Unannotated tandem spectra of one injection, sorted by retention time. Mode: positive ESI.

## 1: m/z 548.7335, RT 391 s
{"ions": [[117.088, 100], [108.082, 87], [175.131, 86], [233.173, 53], [137.105, 49], [166.125, 37], [99.077, 35], [337.107, 28], [87.038, 27], [115.074, 27], [204.155, 25], [116.073, 15], [118.094, 14], [100.080, 14]]}

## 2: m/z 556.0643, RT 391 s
{"ions": [[117.088, 100], [137.103, 59], [108.081, 49], [186.120, 34], [195.147, 27], [175.134, 27], [115.073, 26], [447.294, 25], [505.333, 23], [166.127, 21], [235.160, 21], [331.214, 19], [251.189, 18], [81.026, 17]]}

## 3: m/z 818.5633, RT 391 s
{"ions": [[175.132, 100], [233.174, 83], [117.087, 68], [137.104, 47], [115.073, 38], [108.083, 37], [291.216, 35], [157.120, 32], [262.197, 29], [99.078, 27], [204.152, 27], [166.126, 19], [367.269, 18], [425.311, 18]]}

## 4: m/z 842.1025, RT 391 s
{"ions": [[842.104, 100], [505.338, 33], [302.210, 22], [389.250, 21], [186.123, 19], [679.455, 19], [621.419, 18], [175.132, 17], [447.296, 15], [737.493, 12], [360.253, 11], [244.168, 10], [839.665, 10], [273.190, 10]]}

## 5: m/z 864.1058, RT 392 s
{"ions": [[117.088, 100], [273.190, 99], [621.417, 97], [331.232, 85], [833.600, 78], [244.167, 78], [505.333, 74], [175.130, 69], [447.299, 57], [233.175, 57], [302.711, 52], [215.140, 50], [834.094, 50], [737.510, 48]]}

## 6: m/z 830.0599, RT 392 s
{"ions": [[830.056, 100], [186.123, 73], [215.144, 68], [244.165, 59], [563.377, 57], [621.421, 57], [505.335, 56], [447.293, 56], [273.187, 53], [117.088, 49], [679.464, 40], [737.505, 38], [175.131, 36], [302.208, 36]]}

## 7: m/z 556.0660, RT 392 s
{"ions": [[108.082, 100], [186.123, 88], [175.132, 67], [195.804, 65], [389.250, 61], [117.086, 60], [137.105, 60], [215.154, 56], [81.026, 53], [233.174, 52], [99.077, 50], [87.038, 47], [115.072, 46], [195.149, 38]]}

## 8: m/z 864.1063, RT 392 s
{"ions": [[244.166, 100], [215.145, 94], [186.123, 76], [679.455, 72], [447.294, 71], [175.131, 69], [302.208, 63], [563.375, 59], [621.421, 58], [233.174, 56], [331.226, 56], [389.254, 55], [157.099, 55], [737.504, 51]]}

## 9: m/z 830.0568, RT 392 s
{"ions": [[830.062, 100], [186.123, 59], [175.132, 50], [302.210, 50], [215.145, 48], [117.088, 45], [273.188, 44], [505.336, 42], [563.376, 40], [621.420, 40], [244.166, 38], [447.292, 38], [389.254, 37], [679.461, 35]]}

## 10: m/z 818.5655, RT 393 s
{"ions": [[175.132, 100], [233.175, 94], [117.088, 57], [137.104, 47], [115.072, 44], [262.196, 42], [204.154, 40], [108.083, 37], [291.216, 36], [166.127, 33], [99.077, 26], [157.119, 25], [200.121, 18], [87.040, 18]]}

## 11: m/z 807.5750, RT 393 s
{"ions": [[175.131, 100], [117.087, 98], [233.173, 80], [137.105, 59], [166.128, 55], [99.077, 47], [108.082, 45], [115.072, 44], [101.092, 39], [244.162, 33], [195.147, 31], [291.217, 28], [283.265, 28], [87.039, 26]]}

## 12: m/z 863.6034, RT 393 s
{"ions": [[244.166, 100], [302.206, 94], [273.187, 85], [302.707, 71], [186.122, 69], [175.131, 67], [621.424, 65], [117.088, 63], [233.173, 61], [833.593, 56], [447.298, 53], [331.229, 53], [563.381, 53], [101.092, 51]]}

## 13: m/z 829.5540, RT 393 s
{"ions": [[829.558, 100], [186.123, 53], [215.145, 47], [447.296, 40], [244.164, 40], [505.333, 40], [273.187, 39], [621.420, 38], [679.458, 38], [737.502, 36], [302.207, 34], [175.132, 32], [563.376, 32], [117.088, 31]]}

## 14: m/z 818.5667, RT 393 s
{"ions": [[175.130, 100], [233.173, 91], [117.087, 71], [137.104, 68], [291.219, 60], [262.196, 45], [204.154, 37], [108.083, 35], [195.147, 34], [166.125, 32], [99.077, 31], [157.121, 29], [115.072, 27], [87.039, 26]]}

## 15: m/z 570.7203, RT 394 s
{"ions": [[570.718, 100], [194.106, 17], [232.112, 17], [174.071, 12], [233.114, 9], [249.065, 8], [204.088, 8], [329.178, 8], [481.235, 7], [213.125, 6], [262.131, 6], [290.159, 6], [505.346, 6], [386.227, 6]]}

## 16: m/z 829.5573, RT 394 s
{"ions": [[829.556, 100], [679.459, 59], [186.123, 54], [447.296, 49], [273.186, 48], [175.131, 47], [621.421, 44], [244.165, 43], [505.333, 43], [563.378, 39], [117.088, 38], [795.541, 38], [389.253, 37], [215.144, 32]]}

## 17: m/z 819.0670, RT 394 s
{"ions": [[175.132, 100], [117.088, 91], [233.174, 82], [291.218, 62], [108.083, 59], [115.072, 51], [157.121, 47], [99.077, 44], [204.152, 41], [137.104, 39], [166.126, 38], [349.256, 27], [262.195, 25], [101.093, 25]]}

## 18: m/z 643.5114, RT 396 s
{"ions": [[643.512, 100], [338.113, 5], [326.207, 4], [641.521, 4], [407.305, 4], [283.272, 3], [337.104, 3], [325.206, 2], [117.089, 2], [257.248, 2], [296.181, 2], [251.044, 2], [207.115, 2], [601.503, 2]]}

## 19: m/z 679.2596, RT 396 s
{"ions": [[365.136, 100], [337.104, 60], [366.141, 27], [338.105, 8], [367.140, 6], [677.566, 4], [677.511, 3], [661.425, 2], [176.137, 2], [243.114, 2], [157.117, 2], [233.178, 2], [227.192, 2], [115.067, 1]]}

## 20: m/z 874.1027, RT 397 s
{"ions": [[874.105, 100], [872.597, 49], [871.123, 15], [871.623, 9], [872.078, 7], [117.090, 5], [175.129, 5], [215.137, 5], [872.130, 4], [186.125, 4], [870.644, 4], [185.114, 3], [244.167, 3], [862.601, 3]]}

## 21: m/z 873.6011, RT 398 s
{"ions": [[873.601, 100], [871.626, 8], [871.123, 6], [872.086, 4], [870.110, 3], [679.464, 3], [244.165, 2], [862.600, 2], [157.103, 2], [870.627, 2], [273.199, 2], [389.265, 1], [447.292, 1], [525.867, 1]]}

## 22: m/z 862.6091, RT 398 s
{"ions": [[859.578, 100], [859.073, 87], [273.187, 77], [101.092, 71], [175.132, 69], [215.143, 68], [447.295, 64], [737.499, 62], [244.166, 57], [621.417, 55], [858.586, 49], [233.174, 46], [214.136, 42], [117.087, 42]]}

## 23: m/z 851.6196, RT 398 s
{"ions": [[233.175, 100], [204.153, 68], [175.130, 63], [117.088, 53], [291.214, 49], [108.084, 47], [262.197, 38], [115.073, 34], [99.078, 24], [367.268, 19], [137.103, 18], [166.127, 16], [157.118, 16], [291.724, 15]]}

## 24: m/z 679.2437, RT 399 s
{"ions": [[365.136, 100], [337.105, 40], [366.138, 19], [338.106, 11], [166.126, 3], [175.127, 2], [117.091, 2], [677.437, 2], [677.579, 2], [367.137, 2], [267.175, 2], [339.119, 2], [177.123, 1], [187.091, 1]]}

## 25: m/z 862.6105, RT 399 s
{"ions": [[859.083, 100], [858.578, 85], [175.131, 70], [215.144, 66], [244.169, 60], [273.188, 60], [117.089, 57], [859.579, 56], [115.072, 54], [302.208, 50], [331.230, 48], [186.123, 45], [563.377, 44], [679.463, 44]]}

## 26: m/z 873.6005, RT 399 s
{"ions": [[873.603, 100], [871.622, 9], [871.121, 6], [244.162, 3], [505.332, 3], [870.117, 2], [233.179, 2], [115.074, 2], [175.129, 2], [871.680, 2], [679.472, 2], [795.539, 1], [563.378, 1], [737.497, 1]]}

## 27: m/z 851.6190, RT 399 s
{"ions": [[233.175, 100], [175.132, 84], [204.154, 62], [291.217, 58], [117.087, 57], [108.081, 44], [115.072, 44], [137.104, 38], [262.197, 37], [349.258, 31], [157.119, 24], [101.093, 23], [99.077, 21], [320.241, 19]]}

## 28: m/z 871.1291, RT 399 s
{"ions": [[871.120, 100], [302.209, 48], [215.144, 42], [175.128, 38], [853.595, 33], [186.124, 32], [447.293, 31], [869.163, 31], [101.094, 27], [360.252, 27], [563.367, 26], [795.538, 26], [867.591, 25], [157.118, 24]]}

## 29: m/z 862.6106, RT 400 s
{"ions": [[859.078, 100], [117.088, 87], [858.578, 81], [186.123, 73], [244.165, 70], [215.143, 69], [302.206, 69], [175.131, 67], [273.187, 59], [447.294, 58], [563.377, 55], [737.498, 54], [233.174, 53], [157.120, 50]]}

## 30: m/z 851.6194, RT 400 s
{"ions": [[233.174, 100], [175.132, 94], [291.218, 57], [117.088, 47], [137.104, 44], [157.120, 43], [108.083, 42], [262.196, 39], [115.072, 38], [204.151, 36], [166.126, 30], [99.077, 28], [349.258, 24], [101.092, 23]]}

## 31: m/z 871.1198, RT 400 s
{"ions": [[871.126, 100], [447.294, 41], [563.379, 39], [186.124, 35], [175.131, 31], [621.409, 30], [737.499, 30], [157.102, 23], [233.171, 21], [117.090, 20], [679.466, 20], [99.078, 20], [389.249, 18], [622.418, 17]]}

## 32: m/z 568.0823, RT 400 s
{"ions": [[117.088, 100], [175.132, 97], [108.082, 70], [87.040, 56], [137.104, 51], [166.127, 41], [99.075, 39], [233.175, 38], [282.280, 31], [157.120, 24], [115.072, 22], [291.216, 17], [176.134, 15], [309.234, 14]]}

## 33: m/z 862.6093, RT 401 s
{"ions": [[273.187, 100], [859.081, 91], [186.123, 77], [215.144, 71], [244.164, 66], [858.576, 60], [302.208, 60], [859.583, 54], [331.227, 54], [175.131, 52], [117.089, 49], [233.175, 46], [621.421, 41], [447.298, 36]]}

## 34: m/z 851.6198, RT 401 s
{"ions": [[175.132, 100], [233.174, 85], [117.088, 79], [137.105, 49], [262.196, 48], [291.218, 42], [115.071, 41], [108.082, 40], [157.120, 38], [204.153, 37], [166.127, 34], [87.040, 27], [99.076, 24], [101.093, 22]]}

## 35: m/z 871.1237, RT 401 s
{"ions": [[871.115, 100], [563.376, 26], [389.254, 24], [447.296, 24], [795.555, 22], [244.163, 21], [157.105, 19], [302.204, 19], [679.466, 18], [505.336, 17], [853.578, 17], [175.132, 16], [506.336, 15], [621.438, 14]]}

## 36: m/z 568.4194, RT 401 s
{"ions": [[108.081, 100], [117.089, 88], [175.131, 72], [137.105, 54], [99.076, 33], [166.125, 30], [233.175, 29], [157.120, 25], [115.073, 22], [234.177, 18], [565.564, 18], [87.039, 17], [101.094, 14], [195.146, 13]]}

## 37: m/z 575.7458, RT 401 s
{"ions": [[175.132, 100], [117.088, 91], [166.126, 88], [108.082, 75], [137.105, 64], [337.103, 47], [233.174, 45], [195.801, 41], [215.152, 36], [273.186, 35], [81.026, 30], [563.381, 30], [302.210, 29], [447.292, 28]]}

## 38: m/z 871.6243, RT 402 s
{"ions": [[871.629, 100], [870.113, 19], [186.122, 17], [795.547, 16], [447.290, 15], [563.381, 15], [737.497, 14], [621.414, 14], [215.152, 13], [505.339, 13], [157.120, 12], [389.255, 12], [117.087, 12], [869.657, 10]]}

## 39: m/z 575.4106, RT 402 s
{"ions": [[117.089, 100], [175.131, 84], [195.804, 69], [108.082, 60], [224.168, 51], [575.415, 45], [447.294, 41], [233.176, 37], [195.147, 36], [137.104, 34], [337.102, 33], [389.249, 31], [505.348, 30], [166.129, 28]]}

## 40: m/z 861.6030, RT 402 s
{"ions": [[858.577, 100], [186.123, 97], [859.074, 85], [244.166, 84], [273.188, 79], [215.145, 74], [302.209, 64], [859.581, 60], [175.131, 59], [737.499, 58], [447.296, 56], [563.375, 56], [679.461, 55], [389.255, 52]]}

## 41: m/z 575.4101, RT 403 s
{"ions": [[108.082, 100], [137.104, 52], [117.089, 38], [175.133, 33], [166.128, 30], [186.123, 28], [99.077, 27], [447.293, 26], [389.257, 26], [81.025, 26], [157.123, 24], [412.362, 23], [337.108, 23], [195.146, 22]]}

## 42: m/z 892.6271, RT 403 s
{"ions": [[273.185, 100], [175.132, 63], [233.174, 59], [302.211, 58], [244.165, 49], [186.121, 46], [389.255, 43], [563.383, 40], [737.501, 37], [117.089, 37], [795.542, 35], [862.606, 35], [215.143, 34], [360.250, 34]]}

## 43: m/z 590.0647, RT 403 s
{"ions": [[590.066, 100], [203.091, 14], [193.776, 8], [249.063, 8], [261.134, 7], [175.132, 7], [204.090, 6], [155.075, 6], [290.157, 5], [563.387, 5], [213.786, 5], [386.721, 4], [175.065, 4], [81.027, 4]]}

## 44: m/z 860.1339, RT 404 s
{"ions": [[858.579, 100], [273.187, 81], [244.165, 81], [117.088, 72], [186.121, 71], [679.462, 67], [215.145, 62], [302.208, 59], [621.416, 58], [175.131, 58], [447.296, 53], [737.499, 52], [505.336, 48], [563.376, 47]]}

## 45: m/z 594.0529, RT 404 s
{"ions": [[590.732, 100], [591.069, 38], [447.291, 28], [590.398, 25], [563.377, 17], [591.415, 16], [261.134, 14], [423.182, 13], [389.243, 11], [175.071, 10], [541.275, 10], [108.081, 10], [591.748, 10], [299.068, 9]]}

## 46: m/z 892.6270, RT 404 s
{"ions": [[244.165, 100], [175.131, 87], [302.211, 85], [273.187, 84], [737.503, 58], [563.372, 58], [233.175, 55], [331.230, 53], [621.425, 53], [862.610, 51], [447.300, 50], [215.143, 50], [360.251, 49], [863.116, 45]]}

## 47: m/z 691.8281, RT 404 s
{"ions": [[137.104, 100], [117.088, 85], [175.131, 54], [505.352, 50], [506.340, 31], [157.120, 30], [195.145, 29], [108.081, 28], [166.128, 28], [360.254, 27], [291.213, 26], [487.334, 23], [389.237, 22], [233.177, 20]]}

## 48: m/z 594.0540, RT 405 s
{"ions": [[590.731, 100], [591.067, 52], [590.402, 39], [594.051, 36], [591.400, 17], [232.116, 16], [539.280, 15], [99.072, 10], [591.728, 8], [203.093, 8], [175.071, 8], [331.195, 8], [389.248, 8], [365.148, 7]]}

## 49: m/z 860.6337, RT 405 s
{"ions": [[215.144, 100], [244.166, 98], [273.188, 93], [186.123, 92], [679.457, 78], [117.088, 74], [175.132, 71], [563.376, 70], [233.176, 69], [302.210, 67], [505.335, 64], [447.297, 63], [737.503, 57], [859.082, 55]]}

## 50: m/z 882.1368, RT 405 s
{"ions": [[175.130, 100], [291.218, 81], [880.583, 80], [233.177, 78], [262.196, 69], [117.086, 60], [217.103, 43], [879.590, 41], [166.124, 40], [880.068, 39], [349.252, 36], [87.041, 35], [137.105, 32], [108.082, 31]]}

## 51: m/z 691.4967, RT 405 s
{"ions": [[117.088, 100], [215.146, 88], [233.175, 72], [175.129, 67], [166.128, 61], [137.106, 52], [108.082, 50], [195.147, 49], [206.138, 46], [81.027, 42], [186.120, 39], [115.071, 38], [99.077, 37], [273.189, 33]]}

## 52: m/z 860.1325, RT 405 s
{"ions": [[186.123, 100], [302.208, 98], [273.186, 87], [117.088, 83], [621.419, 83], [737.503, 81], [244.164, 75], [175.131, 74], [215.144, 70], [563.375, 67], [795.544, 66], [447.292, 63], [505.335, 63], [679.460, 62]]}

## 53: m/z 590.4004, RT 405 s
{"ions": [[590.401, 100], [213.786, 8], [249.060, 7], [233.173, 7], [232.110, 7], [194.106, 6], [99.076, 6], [117.087, 5], [193.770, 5], [115.079, 5], [186.122, 4], [349.196, 4], [175.133, 4], [563.376, 4]]}

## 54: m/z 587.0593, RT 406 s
{"ions": [[193.772, 100], [174.071, 60], [558.013, 46], [203.092, 43], [244.167, 42], [261.137, 40], [319.177, 38], [213.122, 33], [232.113, 31], [117.089, 29], [213.788, 27], [181.093, 25], [290.161, 25], [157.118, 24]]}

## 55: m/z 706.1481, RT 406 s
{"ions": [[365.135, 100], [706.145, 56], [366.139, 20], [702.554, 17], [283.259, 12], [703.566, 12], [117.088, 11], [99.077, 7], [235.158, 6], [101.092, 6], [175.132, 5], [438.295, 5], [311.290, 5], [302.209, 4]]}

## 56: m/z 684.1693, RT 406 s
{"ions": [[117.088, 100], [175.131, 88], [233.173, 69], [366.144, 61], [166.127, 57], [108.082, 56], [338.108, 46], [115.070, 40], [137.105, 37], [101.093, 36], [87.041, 31], [367.145, 24], [291.210, 23], [349.256, 23]]}

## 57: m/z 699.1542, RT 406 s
{"ions": [[409.271, 100], [467.314, 90], [186.122, 85], [438.290, 76], [247.830, 63], [438.790, 60], [389.263, 56], [273.186, 47], [175.134, 43], [696.464, 42], [496.336, 42], [306.204, 40], [325.878, 39], [545.377, 39]]}

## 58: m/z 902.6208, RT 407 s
{"ions": [[902.612, 100], [900.154, 17], [233.176, 16], [899.616, 16], [900.597, 13], [901.114, 13], [273.184, 13], [186.121, 11], [505.329, 10], [622.433, 8], [874.106, 8], [900.289, 8], [899.116, 7], [293.218, 7]]}

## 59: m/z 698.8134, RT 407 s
{"ions": [[117.087, 100], [467.306, 97], [233.175, 86], [525.350, 85], [99.076, 65], [447.297, 65], [186.124, 64], [247.833, 64], [389.248, 64], [380.245, 62], [313.200, 61], [612.914, 58], [438.299, 56], [228.814, 53]]}

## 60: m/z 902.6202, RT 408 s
{"ions": [[902.621, 100], [900.645, 14], [900.138, 9], [900.284, 9], [899.627, 9], [899.145, 7], [175.132, 6], [679.464, 6], [737.516, 5], [505.348, 4], [901.107, 4], [621.404, 4], [182.166, 4], [323.889, 4]]}

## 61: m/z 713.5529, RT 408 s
{"ions": [[713.557, 100], [711.575, 36], [166.128, 18], [175.133, 10], [710.593, 10], [710.461, 10], [117.089, 9], [710.807, 9], [711.128, 8], [274.207, 7], [709.582, 6], [239.802, 6], [351.247, 6], [710.125, 6]]}

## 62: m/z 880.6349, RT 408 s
{"ions": [[233.174, 100], [175.131, 82], [262.197, 67], [117.087, 54], [99.076, 43], [108.085, 41], [217.102, 38], [137.106, 32], [115.070, 26], [157.118, 26], [291.715, 22], [173.113, 21], [349.261, 20], [159.136, 19]]}

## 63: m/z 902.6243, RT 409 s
{"ions": [[902.622, 100], [900.638, 10], [899.641, 6], [900.138, 5], [899.125, 4], [186.122, 4], [563.377, 3], [900.283, 3], [679.457, 2], [101.093, 2], [157.121, 2], [621.418, 2], [874.114, 2], [447.303, 2]]}

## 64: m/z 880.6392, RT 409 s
{"ions": [[117.088, 100], [233.175, 84], [175.131, 78], [157.123, 47], [291.219, 44], [349.260, 37], [137.104, 36], [217.103, 33], [166.125, 33], [115.072, 31], [878.119, 31], [204.155, 29], [159.131, 29], [99.074, 26]]}

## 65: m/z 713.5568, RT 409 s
{"ions": [[713.554, 100], [711.579, 56], [710.584, 11], [709.579, 9], [234.839, 7], [262.195, 7], [115.108, 6], [441.027, 6], [191.142, 6], [679.459, 6], [711.396, 6], [244.168, 6], [304.881, 5], [563.379, 5]]}

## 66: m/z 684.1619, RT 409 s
{"ions": [[117.089, 100], [108.083, 67], [175.131, 67], [366.139, 53], [99.077, 44], [365.133, 35], [115.069, 27], [233.172, 27], [137.104, 21], [349.259, 21], [337.105, 20], [681.572, 19], [291.231, 18], [118.092, 17]]}

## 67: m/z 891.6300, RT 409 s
{"ions": [[888.098, 100], [888.604, 51], [273.185, 48], [887.597, 44], [244.165, 36], [117.088, 34], [101.094, 33], [99.079, 32], [215.143, 31], [186.122, 29], [302.205, 29], [233.177, 27], [355.069, 27], [679.456, 25]]}

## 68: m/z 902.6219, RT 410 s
{"ions": [[902.622, 100], [900.146, 8], [900.650, 6], [899.659, 4], [679.461, 4], [505.345, 3], [233.171, 3], [738.509, 3], [898.760, 3], [337.092, 3], [173.120, 2], [795.544, 2], [273.186, 2], [447.297, 2]]}

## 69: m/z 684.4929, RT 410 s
{"ions": [[117.087, 100], [175.132, 66], [108.083, 51], [233.177, 48], [166.126, 33], [137.104, 32], [366.140, 32], [681.558, 31], [115.074, 26], [367.143, 22], [157.123, 22], [337.102, 22], [682.574, 20], [87.038, 19]]}

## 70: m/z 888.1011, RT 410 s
{"ions": [[888.095, 100], [175.134, 61], [186.121, 47], [795.545, 37], [215.148, 36], [233.172, 30], [115.072, 29], [737.506, 29], [273.189, 29], [214.135, 29], [447.290, 28], [243.156, 28], [244.164, 28], [679.456, 24]]}

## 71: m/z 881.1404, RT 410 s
{"ions": [[233.175, 100], [175.132, 75], [157.120, 42], [291.221, 40], [117.090, 40], [108.083, 34], [101.093, 33], [204.154, 31], [115.070, 30], [137.107, 25], [159.135, 18], [407.298, 17], [367.270, 13], [99.073, 13]]}

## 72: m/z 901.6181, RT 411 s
{"ions": [[901.612, 100], [899.633, 13], [621.422, 11], [899.131, 10], [447.303, 8], [680.454, 8], [215.160, 7], [157.123, 5], [243.160, 5], [284.690, 5], [264.180, 5], [854.581, 5], [186.120, 5], [853.594, 5]]}

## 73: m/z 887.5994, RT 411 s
{"ions": [[887.596, 100], [215.143, 24], [331.229, 22], [117.088, 20], [186.122, 20], [175.132, 19], [679.461, 18], [99.076, 17], [885.632, 16], [273.185, 16], [737.498, 16], [505.335, 15], [157.101, 14], [233.172, 13]]}

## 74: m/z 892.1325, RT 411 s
{"ions": [[888.098, 100], [888.607, 94], [244.166, 93], [273.189, 90], [175.131, 77], [302.207, 74], [117.088, 59], [186.125, 59], [505.346, 49], [889.099, 44], [679.460, 43], [101.093, 42], [215.144, 42], [621.417, 40]]}

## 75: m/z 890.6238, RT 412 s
{"ions": [[887.600, 100], [888.098, 83], [175.132, 71], [888.602, 55], [302.206, 52], [186.122, 46], [233.175, 43], [117.089, 41], [360.251, 41], [244.166, 40], [563.378, 39], [215.145, 38], [273.189, 37], [157.122, 37]]}

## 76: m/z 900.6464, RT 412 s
{"ions": [[900.644, 100], [563.384, 39], [679.471, 36], [175.131, 36], [273.186, 32], [505.324, 32], [214.139, 29], [186.120, 27], [503.328, 25], [853.590, 24], [233.176, 22], [795.557, 21], [302.711, 20], [215.155, 20]]}

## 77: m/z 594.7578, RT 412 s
{"ions": [[117.088, 100], [108.082, 88], [233.176, 79], [157.120, 61], [166.128, 52], [137.104, 52], [195.802, 42], [175.132, 42], [195.146, 39], [196.137, 38], [244.165, 29], [115.070, 29], [215.155, 28], [206.142, 27]]}

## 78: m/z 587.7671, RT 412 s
{"ions": [[108.082, 100], [117.088, 87], [175.131, 77], [99.076, 40], [586.055, 33], [558.016, 31], [137.105, 27], [166.125, 24], [233.173, 22], [157.120, 21], [101.094, 19], [87.040, 11], [195.142, 11], [79.059, 10]]}

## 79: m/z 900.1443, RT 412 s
{"ions": [[900.143, 100], [117.088, 33], [505.332, 30], [621.422, 30], [563.379, 29], [447.291, 27], [795.547, 25], [175.131, 24], [796.554, 23], [679.469, 20], [737.501, 19], [503.320, 19], [233.179, 16], [206.140, 16]]}

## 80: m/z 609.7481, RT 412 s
{"ions": [[609.751, 100], [117.089, 19], [175.134, 10], [203.094, 9], [261.134, 8], [605.460, 7], [174.072, 7], [232.117, 7], [262.131, 7], [313.192, 7], [291.157, 7], [423.187, 7], [195.105, 7], [194.766, 6]]}

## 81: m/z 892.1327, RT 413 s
{"ions": [[273.186, 100], [302.206, 92], [186.122, 90], [215.145, 87], [175.131, 86], [117.088, 75], [888.102, 73], [244.167, 68], [621.420, 61], [888.600, 59], [101.092, 58], [737.499, 58], [360.250, 55], [679.463, 55]]}

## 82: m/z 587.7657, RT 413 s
{"ions": [[175.131, 100], [117.088, 73], [108.083, 62], [233.175, 46], [166.128, 37], [137.102, 33], [586.046, 31], [291.216, 25], [115.071, 24], [204.156, 24], [118.093, 21], [425.310, 18], [558.019, 15], [99.076, 14]]}

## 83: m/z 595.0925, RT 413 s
{"ions": [[108.083, 100], [117.088, 92], [175.132, 67], [166.125, 52], [186.125, 46], [115.070, 42], [233.173, 39], [447.286, 38], [99.077, 34], [215.151, 34], [81.023, 31], [137.104, 30], [195.149, 29], [167.127, 24]]}

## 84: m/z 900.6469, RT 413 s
{"ions": [[900.647, 100], [563.372, 23], [505.338, 17], [186.125, 15], [99.078, 15], [679.459, 15], [737.506, 14], [899.138, 13], [621.415, 11], [117.089, 11], [215.143, 11], [115.073, 11], [389.268, 10], [175.132, 10]]}

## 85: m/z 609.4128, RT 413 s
{"ions": [[609.412, 100], [232.111, 15], [213.119, 11], [539.270, 8], [563.372, 8], [175.090, 7], [117.090, 7], [286.862, 7], [166.133, 6], [447.287, 6], [193.773, 6], [233.178, 6], [380.248, 5], [290.157, 5]]}

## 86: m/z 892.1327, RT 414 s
{"ions": [[273.187, 100], [244.167, 85], [186.123, 65], [215.145, 65], [302.206, 61], [175.131, 60], [117.087, 52], [233.175, 52], [563.376, 52], [679.460, 52], [447.295, 51], [888.098, 49], [505.335, 47], [621.421, 43]]}

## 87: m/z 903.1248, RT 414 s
{"ions": [[903.124, 100], [901.613, 9], [900.147, 9], [900.642, 7], [901.153, 5], [505.331, 2], [679.462, 2], [621.419, 2], [563.379, 1], [737.517, 1], [99.077, 1], [447.298, 1], [157.102, 1], [175.132, 1]]}

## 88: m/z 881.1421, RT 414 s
{"ions": [[175.131, 100], [233.174, 80], [117.088, 58], [262.196, 54], [204.154, 43], [291.218, 41], [108.083, 38], [137.104, 38], [166.126, 34], [157.121, 30], [101.091, 28], [99.077, 27], [115.073, 22], [320.237, 21]]}

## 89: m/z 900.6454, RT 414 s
{"ions": [[900.646, 100], [447.291, 18], [621.409, 17], [505.334, 15], [738.507, 15], [117.086, 14], [737.509, 13], [679.466, 12], [795.542, 11], [853.589, 11], [302.206, 11], [680.454, 11], [389.254, 11], [563.385, 10]]}

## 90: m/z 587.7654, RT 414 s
{"ions": [[117.089, 100], [108.082, 65], [175.132, 52], [233.173, 41], [115.071, 28], [291.217, 27], [157.123, 27], [87.039, 22], [99.076, 21], [137.104, 20], [166.125, 16], [586.048, 16], [135.099, 11], [234.177, 10]]}

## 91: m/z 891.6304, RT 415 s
{"ions": [[273.187, 100], [244.166, 92], [215.143, 86], [302.207, 86], [186.123, 82], [175.132, 76], [117.088, 63], [563.378, 55], [888.100, 54], [679.460, 53], [101.093, 50], [737.501, 49], [621.419, 46], [447.295, 44]]}

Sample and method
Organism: Homo sapiens
Acquired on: maXis
Study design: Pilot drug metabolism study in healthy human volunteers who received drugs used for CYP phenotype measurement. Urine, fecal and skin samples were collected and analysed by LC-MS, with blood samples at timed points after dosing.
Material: skin
Clinical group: healthy
Project: DrugMetabolism
